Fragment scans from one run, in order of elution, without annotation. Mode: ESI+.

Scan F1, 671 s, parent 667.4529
115.965:3 117.961:2 174.071:2 175.071:2 175.134:1 203.094:2 247.061:2 290.158:2 337.105:1 371.245:1 387.235:1 389.252:2 397.213:1 426.234:2 447.294:1 466.299:1 467.810:1 484.282:1 484.776:1 496.331:1 503.324:1 640.432:1 648.102:4 648.444:7 648.779:4 649.113:2 665.445:1 667.454:100

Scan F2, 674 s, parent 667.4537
389.257:1 409.263:1 438.291:1 447.292:1 467.312:1 563.379:1 621.420:1 648.109:1 648.451:1 667.454:100

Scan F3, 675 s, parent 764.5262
117.092:1 157.105:1 175.071:1 175.136:1 409.266:1 438.295:1 447.296:1 467.309:1 496.325:1 505.345:1 525.348:1 554.880:1 583.895:1 648.109:1 667.450:1 667.770:1 679.464:1 737.498:1 764.527:100

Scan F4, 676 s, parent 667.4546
447.299:1 621.420:1 667.454:100

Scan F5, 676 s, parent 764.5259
115.964:1 117.091:1 117.958:1 175.129:1 389.259:1 429.275:1 438.293:1 447.297:1 467.311:1 496.331:1 505.337:1 525.359:1 554.868:1 648.120:1 667.454:1 667.798:1 737.506:1 742.782:1 764.527:100

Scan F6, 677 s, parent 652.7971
81.031:6 87.045:5 99.082:11 108.088:18 115.077:9 117.090:11 137.110:5 157.105:6 157.123:6 166.128:5 175.134:10 186.125:5 195.148:5 233.174:8 337.059:5 337.106:100 338.110:17 389.250:8 447.291:16 505.342:9 563.377:6 564.381:5 622.436:7 648.774:7 649.113:20 649.447:16 649.778:10 650.113:7

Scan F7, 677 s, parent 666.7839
175.134:3 331.211:2 342.221:2 371.242:2 380.248:2 389.253:3 408.263:2 409.269:5 438.287:3 447.292:4 467.308:3 505.337:3 554.370:2 621.421:3 648.437:2 663.456:2 666.782:100

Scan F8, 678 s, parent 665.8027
117.091:46 157.105:42 157.124:36 331.209:37 351.227:40 380.245:75 389.255:71 409.264:83 409.769:64 438.287:66 447.293:100 467.307:75 496.331:59 496.830:36 505.329:57 525.354:47 563.381:58 621.420:74 662.793:36 663.471:96

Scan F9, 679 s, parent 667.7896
447.295:1 667.789:100

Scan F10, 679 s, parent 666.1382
117.091:58 313.198:40 371.243:45 380.245:41 389.252:76 409.268:72 409.772:35 438.291:57 447.294:100 467.317:38 496.326:36 496.835:42 505.337:53 525.354:38 563.380:75 564.386:30 621.419:70 622.426:30 662.468:31 663.474:52

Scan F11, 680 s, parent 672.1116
249.064:4 667.789:8 668.123:17 668.458:100 668.793:78 669.127:39 669.462:11 672.118:11

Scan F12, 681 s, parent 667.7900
666.783:2 667.119:3 667.455:86 667.790:100 668.124:61

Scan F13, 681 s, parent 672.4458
173.072:4 174.073:9 189.005:5 249.061:8 365.146:6 389.249:4 423.196:5 505.334:6 541.274:4 563.382:9 621.423:9 655.354:7 667.455:4 668.125:12 668.459:24 668.792:100 669.126:96 669.462:29 669.797:7 670.131:4 672.448:66

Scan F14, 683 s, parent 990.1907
563.365:1 667.451:2 764.858:1 990.189:100

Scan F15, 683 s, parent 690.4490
667.453:80 667.788:100 668.123:66 668.458:31 668.791:11 669.127:5 686.798:9 687.132:8 687.460:8 687.811:4

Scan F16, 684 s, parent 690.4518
667.454:99 667.789:100 668.125:78 668.460:36 668.795:12 669.127:6 686.800:11 687.131:16 687.454:25 687.806:5 688.445:7

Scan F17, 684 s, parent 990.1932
337.108:1 667.458:1 667.789:3 668.117:2 853.574:1 990.191:100

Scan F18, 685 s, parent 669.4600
667.455:90 667.790:100

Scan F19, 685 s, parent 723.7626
667.453:19 667.789:27 668.126:15 668.456:7 685.437:100 686.441:27 687.445:6

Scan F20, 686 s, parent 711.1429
117.961:8 365.136:5 366.148:6 667.456:27 667.792:50 668.121:33 668.457:21 668.785:7 686.117:9 686.470:6 686.798:7 687.138:4 687.474:6 708.178:5 708.498:7 709.169:8 709.489:4 711.144:100

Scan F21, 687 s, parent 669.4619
667.455:89 667.790:100

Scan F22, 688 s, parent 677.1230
90.976:3 331.208:2 337.105:13 338.110:4 350.250:2 365.139:27 366.138:5 387.236:4 389.250:2 408.264:2 409.270:3 437.284:6 437.780:4 445.271:3 466.301:3 495.326:3 496.336:4 525.346:3 551.345:2 553.364:2 582.389:3 641.449:3 661.453:3 661.778:5 662.127:7 673.459:3 674.116:2 677.121:100

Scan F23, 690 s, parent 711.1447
129.988:4 287.151:5 337.108:4 345.189:3 365.136:14 366.138:5 667.455:37 667.783:37 668.124:22 668.450:7 686.136:16 686.462:18 686.802:26 687.141:14 687.473:10 687.795:5 708.164:11 708.488:3 709.166:4 711.143:100

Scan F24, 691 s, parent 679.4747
337.104:11 365.138:18 438.291:6 466.308:4 661.455:6 661.781:9 676.784:77 677.122:100 677.456:64 677.791:26

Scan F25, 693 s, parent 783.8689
129.989:4 158.963:4 667.456:10 667.795:7 668.127:10 686.798:5 687.129:8 764.194:10 764.527:25 764.848:5 781.187:8 782.181:9 783.871:100

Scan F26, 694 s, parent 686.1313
158.967:1 331.209:1 389.256:1 438.790:1 467.309:2 505.339:1 621.414:1 667.385:1 667.456:12 667.787:10 668.123:5 668.471:1 668.782:1 679.471:2 683.431:1 686.130:100

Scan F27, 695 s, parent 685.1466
157.125:13 351.226:18 380.250:13 389.257:12 409.268:23 438.288:31 447.292:21 467.306:20 467.812:15 505.341:20 525.352:13 563.379:19 667.456:100 667.796:57 668.118:27

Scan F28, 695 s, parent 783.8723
667.457:3 667.781:2 686.799:4 687.144:5 687.474:4 764.186:8 764.529:10 764.870:5 781.195:2 781.857:2 782.195:4 783.874:100

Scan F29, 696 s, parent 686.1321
117.091:1 337.103:1 380.246:1 387.235:2 409.269:1 438.287:2 447.296:3 467.308:1 496.333:2 496.832:1 505.335:2 545.365:1 554.868:1 583.395:1 621.426:3 667.454:6 667.787:5 668.133:3 679.462:2 681.879:2 686.131:100

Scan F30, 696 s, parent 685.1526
117.091:37 175.133:36 313.200:39 351.219:43 409.262:40 409.767:58 438.282:62 447.291:67 467.308:59 496.326:57 505.332:46 563.377:52 667.461:82 667.791:100 668.127:45 679.458:42 680.463:54 681.968:42

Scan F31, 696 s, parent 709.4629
365.137:13 686.465:8 686.802:78 687.138:100 687.471:55 687.808:26 688.144:13 706.153:5 707.165:6

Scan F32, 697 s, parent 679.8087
117.092:14 175.134:15 186.124:10 337.104:15 351.230:15 365.136:37 366.139:12 380.248:26 389.254:26 409.270:32 409.769:21 438.290:38 438.788:18 447.298:36 448.293:11 467.309:33 467.810:19 496.332:28 496.829:11 505.334:13 525.349:17 525.851:11 554.372:10 676.786:89 677.122:100 677.456:69 677.791:29 678.124:11

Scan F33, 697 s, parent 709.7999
365.135:12 686.134:6 686.466:7 686.803:99 687.137:100 687.469:70 687.805:29 688.141:10 707.181:4 708.168:5

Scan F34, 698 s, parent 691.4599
667.454:5 667.788:8 687.133:5 687.472:20 687.805:100 688.140:98 688.472:38 688.808:10 691.460:18

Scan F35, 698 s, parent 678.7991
117.092:17 157.104:11 175.133:18 313.199:13 337.107:21 342.221:12 351.226:16 365.137:38 366.142:12 380.246:23 380.748:10 389.254:34 409.268:29 409.770:22 438.289:43 438.788:20 447.296:25 467.311:45 467.813:25 468.313:11 496.331:30 496.835:16 505.335:13 525.350:24 525.853:13 583.391:13 676.785:71 677.123:100

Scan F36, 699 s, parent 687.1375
685.437:1 687.138:100

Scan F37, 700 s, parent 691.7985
226.952:4 642.438:4 667.454:8 667.793:8 668.118:5 687.134:5 687.470:13 687.805:25 688.139:100 688.474:68 688.806:27 691.797:45

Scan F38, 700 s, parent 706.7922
686.803:100 687.138:94 687.471:56 687.805:20 688.138:9

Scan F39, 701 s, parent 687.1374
686.129:1 686.464:2 686.803:88 687.137:100 687.472:64

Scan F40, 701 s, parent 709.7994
365.139:7 686.803:94 687.136:100 687.471:71 687.803:31 688.137:10 688.477:6 706.148:4 706.482:4

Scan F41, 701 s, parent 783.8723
90.978:1 129.989:1 216.918:3 226.953:2 337.105:1 342.720:2 667.463:1 686.799:10 687.135:13 687.468:7 687.800:2 730.491:2 732.983:1 764.192:3 764.529:3 764.861:4 781.192:2 782.061:1 782.191:3 783.874:100

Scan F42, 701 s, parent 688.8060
686.803:88 687.138:100

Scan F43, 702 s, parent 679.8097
117.092:46 157.103:24 175.135:21 313.201:27 337.105:18 342.223:19 351.227:33 365.138:41 371.242:28 380.249:67 380.750:25 389.253:53 409.267:93 409.771:40 410.271:17 438.289:88 438.791:47 447.294:54 467.309:100 467.812:50 496.332:64 496.834:29 505.333:30 525.351:45 554.373:31 563.382:19 583.394:21 621.415:17

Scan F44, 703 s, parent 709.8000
365.136:5 686.803:83 687.138:100 687.472:65 687.807:31 688.143:11 706.148:6 706.478:6

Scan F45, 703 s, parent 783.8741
129.987:1 226.950:3 265.964:1 686.804:9 687.138:12 687.474:7 687.811:3 764.539:2 781.191:2 782.197:3 783.876:100

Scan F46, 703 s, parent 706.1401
365.141:4 686.802:94 687.136:100 687.470:54 687.806:23 688.142:11 706.148:25

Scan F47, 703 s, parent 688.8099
686.803:86 687.137:100

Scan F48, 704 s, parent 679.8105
117.092:32 186.124:20 233.175:21 313.199:35 322.204:22 331.209:20 351.226:39 351.727:22 365.138:38 371.244:21 380.246:63 380.748:28 389.252:42 409.267:91 409.771:43 438.288:81 438.790:58 447.297:60 467.310:100 467.811:36 496.330:53 496.834:33 505.337:23 525.355:39 525.857:26 554.373:28 583.391:25 621.416:22

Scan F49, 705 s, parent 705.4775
365.137:5 686.801:91 687.136:100 687.471:53 687.804:16 688.137:7 705.477:55

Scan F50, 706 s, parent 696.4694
80.947:4 90.976:5 132.986:3 158.964:7 184.890:3 216.924:3 226.952:6 265.960:5 387.239:3 437.286:4 438.280:3 438.797:5 466.309:3 466.805:3 503.318:3 524.323:3 680.719:3 680.795:5 681.133:6 681.464:5 693.430:2 693.630:3 696.468:100

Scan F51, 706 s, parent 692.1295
216.926:5 226.952:6 681.133:5 687.476:7 687.810:15 688.138:20 688.474:100 688.806:56 689.141:21 689.481:7 692.130:45

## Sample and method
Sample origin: Homo sapiens
Mass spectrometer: maXis
Clinical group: pregnant
Material: rectal swab
Method: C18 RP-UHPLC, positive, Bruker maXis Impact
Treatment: before probiotic supplement
Dataset: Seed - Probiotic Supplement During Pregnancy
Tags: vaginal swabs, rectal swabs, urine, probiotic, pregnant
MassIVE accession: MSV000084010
